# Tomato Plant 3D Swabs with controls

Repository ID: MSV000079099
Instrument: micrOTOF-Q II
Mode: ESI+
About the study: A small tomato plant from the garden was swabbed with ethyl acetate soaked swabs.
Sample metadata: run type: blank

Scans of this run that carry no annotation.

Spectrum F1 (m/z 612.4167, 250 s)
peak_mz: 472.2775 609.4019 610.3934 612.4139
INTENSITY: 1 1 1 100

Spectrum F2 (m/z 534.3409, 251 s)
peak_mz: 119.0863 186.1243 225.1431 235.1319 394.2123 397.2132 405.1896 422.2121 423.1996 448.3167 473.2881 478.2906 479.2672 495.3500 504.8393 531.3770 532.3876 534.3401
INTENSITY: 10 8 10 17 10 8 8 15 18 6 7 9 9 15 10 26 23 100

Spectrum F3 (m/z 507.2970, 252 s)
peak_mz: 133.0648 151.0795 161.0607 179.0718 180.0793 197.0811 198.0879 199.0904 239.0934 275.1257 335.1455 388.2406 392.2055 395.1720 396.1652 444.3051 447.2721 448.2750 449.2860 504.3288 505.3282 507.2914
INTENSITY: 2 3 2 14 3 19 3 3 5 2 9 3 6 7 4 3 19 9 4 46 22 100

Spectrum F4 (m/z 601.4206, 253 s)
peak_mz: 259.0321 279.0872 313.1904 315.0979 316.1019 389.2495 421.2576 422.2546 447.2911 471.1752 499.2451 501.2569 521.3969 527.2452 528.2366 543.3753 545.2523 546.2587 571.4076 572.4108 598.4110 599.4009
INTENSITY: 17 21 16 71 17 23 100 22 19 23 45 15 23 44 15 27 32 14 17 25 31 23

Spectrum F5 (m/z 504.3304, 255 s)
peak_mz: 163.1149 190.1254 197.0815 234.1131 236.1403 249.1112 254.1402 274.1293 332.1834 335.1488 388.2437 390.1874 392.2016 393.2046 442.2969 444.3098 445.3137 447.2701 448.2634 501.3741 502.3163 504.3306
INTENSITY: 3 3 3 2 7 2 6 2 9 3 3 16 17 2 5 27 6 4 2 26 37 100

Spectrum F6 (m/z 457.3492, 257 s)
peak_mz: 189.1142 311.2561 455.3230 457.3504
INTENSITY: 2 1 2 100

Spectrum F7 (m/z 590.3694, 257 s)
peak_mz: 150.1340 188.1473 234.1476 242.1161 244.1313 262.1490 278.1442 280.1542 281.1584 357.1880 358.2000 416.2097 418.2165 419.2257 470.3229 471.3326 474.2816 528.3285 530.3435 531.3488 588.3525 590.3674
INTENSITY: 4 4 11 4 6 11 5 19 5 4 5 8 23 4 10 5 7 8 53 25 16 100

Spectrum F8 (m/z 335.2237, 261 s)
peak_mz: 168.0311 223.0979 224.0964 225.1086 275.1014 335.2226
INTENSITY: 31 13 15 3 3 100

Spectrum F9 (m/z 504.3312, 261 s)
peak_mz: 190.1233 208.1331 209.1219 216.0969 236.1300 254.1410 255.1491 303.1519 305.1752 330.1630 332.1863 388.2496 389.2485 392.2068 393.2125 442.2923 444.3098 445.3113 446.3145 501.3530 502.3155 504.3297
INTENSITY: 3 2 1 2 6 4 2 2 2 3 7 5 2 8 2 6 18 8 2 2 12 100

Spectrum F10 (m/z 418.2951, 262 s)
peak_mz: 153.0615 171.0634 249.1120 304.1531 306.1714 307.1750 309.1320 361.2381 362.2097 415.3122 416.2748 418.2955
INTENSITY: 2 3 1 4 13 3 3 2 1 3 10 100

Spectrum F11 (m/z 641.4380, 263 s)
peak_mz: 335.2189 453.3304 638.4157 639.4213 641.4363
INTENSITY: 1 1 1 1 100

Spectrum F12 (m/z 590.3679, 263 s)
peak_mz: 188.1455 205.0946 233.1134 234.1498 262.1442 263.1476 284.1440 302.1280 412.2477 416.2071 417.2034 418.2209 422.2412 423.2451 470.3252 528.3353 529.3233 530.3446 531.3472 587.4028 588.3553 590.3647
INTENSITY: 9 9 10 15 14 8 9 8 8 8 8 8 9 11 13 33 16 34 18 13 34 100

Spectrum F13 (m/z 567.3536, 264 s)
peak_mz: 241.2021 262.1336 268.9861 278.1439 281.1413 335.1888 398.3246 399.1519 450.2644 564.3769 564.5679 565.3863 567.3505
INTENSITY: 7 5 7 5 10 4 7 6 4 4 4 12 100

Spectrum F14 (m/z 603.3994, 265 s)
peak_mz: 246.1489 256.1420 274.1503 275.1523 292.1572 307.1937 310.1675 325.2188 366.2280 370.2021 409.2804 430.2205 431.2451 482.3250 490.2436 491.2679 521.3944 522.3983 542.3461 543.3729 544.3793 601.3924
INTENSITY: 31 15 27 15 52 16 35 29 20 20 16 41 23 36 18 18 61 16 79 100 23 17

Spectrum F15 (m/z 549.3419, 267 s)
peak_mz: 217.1267 225.0828 235.1357 258.1504 259.1613 276.1640 322.1641 325.0846 332.2382 336.1773 364.1760 377.1921 378.2276 379.2306 434.2662 437.2111 438.2219 489.3204 490.3222 546.3726 547.3762 549.3405
INTENSITY: 6 12 6 17 7 37 13 6 4 4 5 33 15 13 11 23 6 19 14 20 15 100

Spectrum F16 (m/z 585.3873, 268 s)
peak_mz: 205.1704 271.1797 317.1874 335.2056 361.2317 388.2464 413.2895 421.2538 422.2565 456.3073 473.2612 516.3276 517.3298 525.3477 582.8875 583.3992 585.3829
INTENSITY: 8 8 13 6 8 4 4 100 22 5 5 12 5 4 7 4 54

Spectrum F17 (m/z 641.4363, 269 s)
peak_mz: 136.0915 150.1300 263.0974 295.1298 307.0787 307.2393 321.2461 332.2395 349.2040 426.3276 430.3027 437.3328 463.3002 465.2476 466.2354 585.3693 606.8842 625.4641 638.4341 639.4404 641.4287
INTENSITY: 5 36 3 5 8 3 7 3 6 4 10 3 14 4 5 3 5 6 13 19 100

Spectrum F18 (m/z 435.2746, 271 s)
peak_mz: 313.2155 319.1799 320.1805 323.1514 324.1491 331.2100 431.3039 432.3026 433.3048 435.2708
INTENSITY: 4 5 4 16 2 2 5 24 8 100

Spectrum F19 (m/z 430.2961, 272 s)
peak_mz: 318.1703 319.1708 374.2262 427.3362 428.3407 430.2928
INTENSITY: 19 5 2 6 1 100

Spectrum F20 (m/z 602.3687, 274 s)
peak_mz: 223.1436 274.1443 279.2087 292.1556 325.2146 326.2323 330.1676 361.2151 362.1946 387.2604 389.2093 409.2694 431.2518 491.2719 521.3958 522.4061 542.3407 543.3747 544.3834 567.2692 599.3979 602.3737
INTENSITY: 13 48 15 17 39 10 11 18 10 17 25 41 17 17 33 11 16 100 25 12 11 36

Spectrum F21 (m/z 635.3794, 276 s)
peak_mz: 251.0956 267.1262 331.2169 403.2100 460.2672 461.2718 463.2301 464.2432 465.2482 497.2805 515.3367 516.3315 524.2641 554.4070 572.3792 573.3815 575.3524 576.3834 577.3875 632.4130 633.4160 635.3809
INTENSITY: 13 14 13 15 29 19 57 17 15 13 16 15 17 19 14 17 100 65 28 73 70 76

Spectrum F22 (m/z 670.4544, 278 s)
peak_mz: 150.1305 281.1443 361.2273 399.2352 401.2402 421.2432 463.1982 482.3381 485.2788 497.3234 519.2662 521.7367 541.3061 583.4272 593.3660 595.0546 597.3055 602.3760 603.4075 667.4349 668.4481 670.4566
INTENSITY: 1 1 1 1 1 1 1 1 1 1 1 1 1 1 1 1 1 1 1 2 3 100

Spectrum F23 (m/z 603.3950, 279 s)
peak_mz: 205.1401 223.1499 269.1572 321.2174 325.2155 330.1771 335.2730 339.2214 353.2143 376.1913 409.2718 431.2644 437.3305 443.3440 519.2725 521.3951 522.4015 543.3774 544.3812 545.3786 601.4094 603.3989
INTENSITY: 13 9 11 13 17 13 15 10 9 8 42 19 16 11 9 75 26 100 48 15 18 87

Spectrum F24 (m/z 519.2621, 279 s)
peak_mz: 248.1215 251.0477 251.1631 267.1216 298.1302 307.1090 308.1110 313.2753 317.1801 344.1816 363.1733 364.1736 374.3216 400.2536 404.2162 409.2191 410.2310 456.3148 479.2492 516.3306 517.3568 519.2626
INTENSITY: 1 3 1 1 1 4 1 2 2 2 3 3 2 2 1 1 1 1 2 7 4 100

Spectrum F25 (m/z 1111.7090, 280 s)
peak_mz: 565.4265 567.3528 568.3516 569.3536
INTENSITY: 6 100 33 11

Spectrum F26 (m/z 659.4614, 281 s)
peak_mz: 157.1020 295.1439 307.1567 363.1706 423.3091 459.3470 478.3797 493.2811 505.3735 506.3882 520.2645 523.3768 543.7611 551.2971 602.4323 619.1725 642.4725 655.4343 656.4510 656.9965 657.4316 659.4583
INTENSITY: 20 20 24 38 21 18 20 48 21 20 22 26 21 16 22 16 20 20 45 21 100 82

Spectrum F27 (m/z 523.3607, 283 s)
peak_mz: 268.1184 275.0751 425.1758 481.2489 482.2482 483.2548 500.2812 519.2827 520.2613 521.3516 523.3600
INTENSITY: 4 3 4 75 27 7 4 7 21 11 100

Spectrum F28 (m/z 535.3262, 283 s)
peak_mz: 193.0525 213.0791 249.1134 251.0392 267.1315 307.1031 309.1335 363.1714 365.1833 419.2337 421.2688 423.2011 425.2127 441.2118 475.3047 477.3166 478.3102 479.2566 480.2517 497.2744 533.3726 535.3260
INTENSITY: 6 18 8 4 6 5 6 7 6 5 6 17 33 7 13 14 5 8 4 35 11 100

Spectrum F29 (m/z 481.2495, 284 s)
peak_mz: 311.2249 366.1900 367.1897 405.3130 425.1880 426.1721 477.3104 478.3300 479.3452 481.2521
INTENSITY: 5 5 5 6 6 5 5 25 8 100

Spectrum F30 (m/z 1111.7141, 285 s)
peak_mz: 567.3502 568.3556 569.3511
INTENSITY: 100 41 15

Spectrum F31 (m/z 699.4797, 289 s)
peak_mz: 150.1314 226.9455 297.1423 335.1943 337.1198 385.2404 401.2314 482.3088 507.2929 567.3547 614.3263 621.4246 634.3076 638.4499 643.4279 667.4813 679.4651 696.1093 696.4539 697.4486 697.9495 699.4772
INTENSITY: 1 1 1 1 1 1 1 1 1 1 1 1 1 1 1 1 1 1 1 2 1 100

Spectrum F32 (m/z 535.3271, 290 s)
peak_mz: 137.0601 151.0627 165.0557 211.0623 230.1256 252.0532 362.1753 363.1732 419.2411 420.2449 423.2017 424.2059 433.9995 475.3075 476.3135 477.3187 479.2688 495.2647 496.2645 497.2784 533.3801 535.3290
INTENSITY: 5 4 5 12 6 6 9 21 9 4 22 6 5 28 6 10 6 55 18 5 12 100

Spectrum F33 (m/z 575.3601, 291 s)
peak_mz: 150.1263 205.0902 206.0930 251.0935 252.0990 269.1054 291.0884 351.1038 403.2046 404.2176 460.2669 461.2923 462.2843 463.2328 464.2347 465.2488 515.3365 516.3452 517.3430 572.3931 573.4286 575.3571
INTENSITY: 2 5 2 11 2 2 5 10 11 5 2 5 4 33 10 2 16 2 2 8 29 100

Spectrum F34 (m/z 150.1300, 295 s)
peak_mz: 134.0972 135.1061 136.1091 150.1294
INTENSITY: 12 56 8 100

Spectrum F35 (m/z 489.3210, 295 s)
peak_mz: 153.1010 272.2098 377.2012 378.2018 431.3307 449.3261 460.3709 461.3696 485.3747 485.7856 486.3836 487.3716 489.3207
INTENSITY: 5 5 24 8 3 3 10 4 18 6 66 29 100

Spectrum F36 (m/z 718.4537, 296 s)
peak_mz: 260.1368 270.1500 288.1611 298.1445 306.1736 316.1575 332.1513 334.1676 352.1779 486.2819 499.3100 542.3434 546.3053 598.4066 599.4064 602.3755 655.4293 656.4235 658.4260 659.4312 716.4405 718.4533
INTENSITY: 8 24 19 8 15 10 7 25 9 15 8 9 17 15 10 8 7 12 51 25 24 100

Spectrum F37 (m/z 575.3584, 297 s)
peak_mz: 184.8952 219.1373 251.0960 252.1047 291.0821 318.1391 336.1772 390.1671 403.2209 418.2489 435.2711 449.2989 460.2599 461.3098 463.2266 464.2627 465.2484 488.2975 515.3406 572.3839 573.4047 575.3623
INTENSITY: 11 9 19 8 7 9 7 7 15 16 9 8 15 7 17 7 46 7 15 25 35 100

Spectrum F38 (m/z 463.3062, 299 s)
peak_mz: 351.1788 352.1809 353.1891 407.2411 460.3260 463.3026
INTENSITY: 16 3 1 2 1 100

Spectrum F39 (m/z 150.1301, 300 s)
peak_mz: 120.0804 134.0968 135.1053 136.1105 150.1296
INTENSITY: 3 12 71 6 100

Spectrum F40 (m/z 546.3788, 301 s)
peak_mz: 165.0574 183.0723 225.0842 317.1694 359.1692 376.1830 377.1978 378.1887 432.2365 433.2382 434.2499 435.2602 437.2213 463.3017 486.3621 489.3187 490.3095 491.3247 496.5247 543.4261 544.3713 546.3763
INTENSITY: 5 8 4 2 2 2 7 2 8 2 14 5 6 2 2 14 8 2 2 19 23 100

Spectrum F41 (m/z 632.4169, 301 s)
peak_mz: 150.1302 248.1285 266.1387 267.1396 293.1738 294.1737 305.1744 308.1544 379.2000 458.2493 460.2611 461.2729 477.3147 478.3267 491.3346 518.2706 520.2901 570.3809 572.4009 573.3979 630.4075 632.4117
INTENSITY: 20 19 33 9 58 20 7 7 7 8 18 9 7 10 7 7 11 16 23 8 15 100

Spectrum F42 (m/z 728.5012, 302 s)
peak_mz: 282.1584 300.1592 306.1731 318.1738 328.1534 346.1677 347.1718 364.1835 379.2244 402.2310 420.2361 558.2992 610.4171 611.4225 614.3666 618.3272 649.4755 670.4285 671.4514 672.4464 726.4827 728.4990
INTENSITY: 1 1 2 2 3 8 1 2 1 1 2 1 2 1 3 2 1 16 5 4 2 100

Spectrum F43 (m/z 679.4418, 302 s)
peak_mz: 150.1281 261.0779 279.0873 393.1518 436.2624 449.2214 453.1656 465.2589 505.2735 506.2788 548.4000 565.2928 566.3104 617.3994 618.4035 619.4084 661.4473 675.4640 676.4232 677.4249 679.4418
INTENSITY: 5 7 12 12 5 9 6 4 59 18 4 24 6 42 19 11 7 5 6 100 23

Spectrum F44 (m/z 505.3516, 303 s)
peak_mz: 235.0932 279.0852 359.2695 379.2416 391.2117 392.2213 393.2282 394.2290 435.2329 461.3249 502.3359 503.3393 505.3480
INTENSITY: 2 3 2 1 11 4 13 6 2 2 2 32 100

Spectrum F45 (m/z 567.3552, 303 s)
peak_mz: 153.0879 181.0631 207.0619 235.0608 253.0734 277.1792 284.1486 294.2057 327.1569 363.2716 393.2222 396.2726 453.2467 482.3845 503.3376 504.3526 505.3543 506.3756 563.3565 564.3610 565.3729 567.3610
INTENSITY: 8 7 12 10 8 13 7 13 9 9 7 9 20 9 10 9 36 9 28 45 65 100

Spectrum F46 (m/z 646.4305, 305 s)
peak_mz: 234.1509 262.1447 274.1472 280.1564 302.1371 320.1512 362.1553 472.2651 473.2713 474.2800 475.2839 532.2837 534.3033 535.3042 584.3914 585.3950 586.4053 587.4100 589.3679 642.9225 644.4128 646.4289
INTENSITY: 7 6 6 7 6 14 8 13 5 12 5 9 15 6 27 10 24 9 5 5 63 100

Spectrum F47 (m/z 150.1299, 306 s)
peak_mz: 134.0966 135.1061 136.1104 150.1302
INTENSITY: 12 67 7 100

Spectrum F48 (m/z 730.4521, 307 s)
peak_mz: 242.1577 260.1651 288.1649 304.1582 306.1718 328.1533 346.1743 388.2476 440.2704 498.2825 500.2935 552.3983 560.3261 612.4229 620.3458 670.4302 671.4491 672.4495 673.4536 727.4865 728.4979 730.4567
INTENSITY: 21 21 25 30 64 22 28 20 29 21 61 19 35 43 18 45 20 100 26 43 73 66

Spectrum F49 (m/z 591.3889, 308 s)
peak_mz: 333.1734 349.1283 367.1346 405.1787 461.2522 462.2538 479.2628 480.2655 481.2714 517.3173 535.3258 588.4160 589.4139 591.3877
INTENSITY: 1 1 2 1 5 2 24 9 1 2 2 1 2 100

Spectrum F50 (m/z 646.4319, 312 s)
peak_mz: 260.1855 262.1999 278.2036 280.2199 302.2042 412.3327 414.3514 472.3720 474.3896 477.4201 478.4241 524.4869 526.5005 527.4995 532.4037 534.4176 535.4196 584.5231 585.5212 586.5352 587.5405 644.5599
INTENSITY: 18 40 17 23 15 24 24 35 48 18 35 21 33 21 15 25 16 66 29 93 45 100

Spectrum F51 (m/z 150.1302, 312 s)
peak_mz: 134.1272 135.1353 136.1388
INTENSITY: 14 100 9

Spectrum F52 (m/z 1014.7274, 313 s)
peak_mz: 388.3314 391.3684 448.3651 449.3690 477.4267 500.4785 501.4792 558.4940 559.4974 560.5143 561.5171 562.5204 563.4769
INTENSITY: 11 4 12 4 7 12 5 10 6 100 40 7 12

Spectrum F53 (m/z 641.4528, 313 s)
peak_mz: 260.1863 278.2015 289.2607 290.2526 293.2410 302.2802 317.2525 335.2747 365.2666 412.3333 469.4058 472.3688 477.4226 478.4296 479.4413 524.4854 529.4324 530.4425 532.3953 581.5590 584.5172 639.5740
INTENSITY: 5 8 8 5 14 6 11 8 11 8 13 18 100 20 4 7 15 9 5 9 25 4

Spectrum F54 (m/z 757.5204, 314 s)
peak_mz: 186.1603 295.1103 365.2210 366.2216 389.4159 391.3633 393.3899 413.3562 414.3625 417.3298 516.0424 563.4728 644.3605 645.5219 695.6704 697.6315 698.6407 700.6245 730.6365 753.6439 754.7052 755.6913
INTENSITY: 14 13 100 23 14 81 26 57 40 15 14 13 12 16 15 34 16 13 14 14 32 79

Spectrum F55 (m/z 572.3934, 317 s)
peak_mz: 202.1701 220.1842 230.1709 248.1850 249.1898 266.2008 267.2036 288.1872 317.2439 348.2190 400.3354 401.3383 460.3686 461.3721 512.4850 513.4884 514.4899
INTENSITY: 16 7 5 52 7 34 6 22 14 19 73 18 100 22 86 25 5

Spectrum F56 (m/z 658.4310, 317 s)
peak_mz: 228.1895 246.2059 247.1957 256.1932 274.2079 275.2067 292.2196 293.2257 310.2360 314.2050 334.2370 374.2396 426.3566 486.3882 487.3948 538.5077 539.5056 546.4229 547.4329 598.5392 599.5495 600.5468
INTENSITY: 17 37 25 24 63 12 69 19 33 32 14 27 47 75 24 33 16 60 16 100 55 13

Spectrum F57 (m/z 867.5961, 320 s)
peak_mz: 307.1458 382.2705 445.4280 446.4300 477.4197 486.4646 744.6749 781.7365 782.7311 804.6852 841.7784 842.7824 864.7341 865.8134
INTENSITY: 4 7 36 13 7 7 5 7 5 5 7 6 5 100

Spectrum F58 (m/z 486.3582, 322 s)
peak_mz: 262.1083 374.2316 375.2352 376.2354 445.3307 446.3340 483.2513 483.3769 484.4722 486.3573
INTENSITY: 5 26 8 1 4 2 1 4 2 100

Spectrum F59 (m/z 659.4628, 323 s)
peak_mz: 223.1459 269.1524 306.2061 307.2050 333.1449 334.1305 335.2595 353.2087 357.2538 381.2755 382.2750 417.2699 443.3239 465.3342 466.3360 487.3106 547.3350 577.4553 578.4594 599.4393 600.4431 659.4613
INTENSITY: 12 23 6 5 11 6 7 21 6 19 5 11 10 19 6 21 12 30 8 64 23 100

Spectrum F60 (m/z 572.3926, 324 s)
peak_mz: 150.1293 174.1219 193.0529 202.1262 248.1294 250.1337 266.1436 267.1491 288.1189 317.1761 348.1441 392.9232 400.2440 401.2403 460.2650 461.2789 462.2739 512.3707 513.3718 569.4041 570.3978 572.3922
INTENSITY: 5 3 3 6 9 3 5 4 4 5 7 3 16 5 23 5 4 12 4 8 4 100
